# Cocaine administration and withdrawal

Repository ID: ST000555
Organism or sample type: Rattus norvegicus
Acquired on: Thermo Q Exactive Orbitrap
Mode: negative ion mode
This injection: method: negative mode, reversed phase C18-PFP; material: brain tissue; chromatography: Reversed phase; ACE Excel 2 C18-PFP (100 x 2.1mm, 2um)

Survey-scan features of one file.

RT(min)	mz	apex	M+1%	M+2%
0.66	809.2	1.7e4	-	-
0.66	806.4	1.7e4	-	-
0.66	743.9	1.7e4	-	-
0.66	942.6	1.6e4	-	-
0.66	415.0	1.6e4	-	-
0.66	494.9	1.6e4	-	-
0.66	619.9	1.6e4	-	-
0.66	798.9	1.6e4	-	-
0.66	548.9	1.5e4	-	-
0.66	668.9	1.5e4	-	-
0.66	200.0	1.5e4	-	-
0.66	701.0	1.4e4	-	-
0.66	223.1	1.2e4	-	-
0.66	484.9	1.2e4	-	-
0.66	563.9	1.2e4	-	-
0.66	208.0	3.7e4	-	-
0.66	411.0	3.6e4	-	-
0.66	661.5	3.5e4	-	-
0.66	796.8	3.5e4	68	-
0.66	474.8	2.9e4	-	-
0.66	977.9	2.9e4	-	-
0.66	166.1	2.8e4	-	-
0.66	443.0	2.6e4	-	-
0.66	130.0	2.6e4	-	-
0.66	583.9	2.4e4	-	-
0.66	618.8	2.3e4	-	-
0.66	992.8	2.2e4	-	-
0.66	734.8	2.2e4	-	-
0.66	654.1	2.2e4	-	-
0.66	697.8	2.2e4	-	-
0.66	727.8	2.1e4	-	-
0.66	418.1	2.1e4	-	-
0.66	893.0	2.1e4	-	-
0.66	913.0	2.0e4	-	-
0.66	867.7	1.9e4	-	-
0.66	422.0	1.8e4	-	-
0.66	955.7	1.8e4	-	-
0.66	629.1	1.8e4	-	-
0.66	592.9	1.7e4	-	-
0.66	902.3	1.7e4	-	-
0.66	891.9	1.7e4	-	-
0.66	873.8	1.7e4	-	-
0.66	539.0	1.6e4	-	-
0.66	449.9	1.6e4	-	-
0.66	242.0	1.6e4	-	-
0.66	554.8	1.4e4	-	-
0.66	253.1	1.4e4	-	-
0.66	537.9	1.3e4	-	-
0.67	175.1	3.3e4	-	-
0.67	364.1	3.2e4	-	-
0.67	375.1	3.1e4	-	-
0.67	759.9	2.9e4	-	-
0.67	422.9	2.7e4	-	-
0.67	882.8	2.5e4	76	-
0.67	103.0	2.5e4	-	-
0.67	417.0	2.3e4	-	-
0.67	438.9	2.3e4	-	-
0.67	785.7	2.1e4	-	-
0.67	815.9	2.1e4	-	-
0.67	804.2	2.0e4	-	-
0.67	553.0	2.0e4	-	-
0.67	226.0	2.0e4	-	-
0.67	265.0	1.9e4	-	-
0.67	414.0	1.9e4	-	-
0.67	622.2	1.9e4	-	-
0.67	545.9	1.8e4	-	-
0.67	838.8	1.7e4	-	-
0.67	780.9	1.7e4	-	-
0.67	158.9	1.7e4	-	-
0.67	852.0	1.7e4	-	-
0.67	721.9	1.7e4	-	-
0.67	213.1	1.6e4	-	-
0.67	774.9	1.6e4	-	-
0.67	493.9	1.5e4	-	-
0.67	97.0	1.1e4	-	-
0.68	321.0	3.4e4	-	-
0.68	116.2	2.9e4	-	-
0.68	355.0	2.8e4	-	-
0.68	746.6	2.8e4	-	-
0.68	794.4	2.6e4	-	-
0.68	626.9	2.3e4	-	-
0.68	339.1	2.3e4	-	-
0.68	231.0	2.3e4	-	-
0.68	737.9	2.2e4	-	-
0.68	926.2	2.2e4	-	-
0.68	968.9	2.2e4	-	-
0.68	585.1	2.1e4	-	-
0.68	228.1	2.1e4	-	-
0.68	971.7	2.0e4	-	-
0.68	521.0	2.0e4	-	-
0.68	151.1	2.0e4	-	-
0.68	274.1	1.9e4	-	-
0.68	429.9	1.8e4	-	-
0.68	522.9	1.7e4	-	-
0.68	847.7	1.7e4	-	-
0.68	608.4	1.6e4	-	-
0.68	929.9	1.6e4	-	-
0.68	975.4	1.6e4	-	-
0.68	939.9	1.5e4	-	-
0.68	925.1	1.5e4	-	-
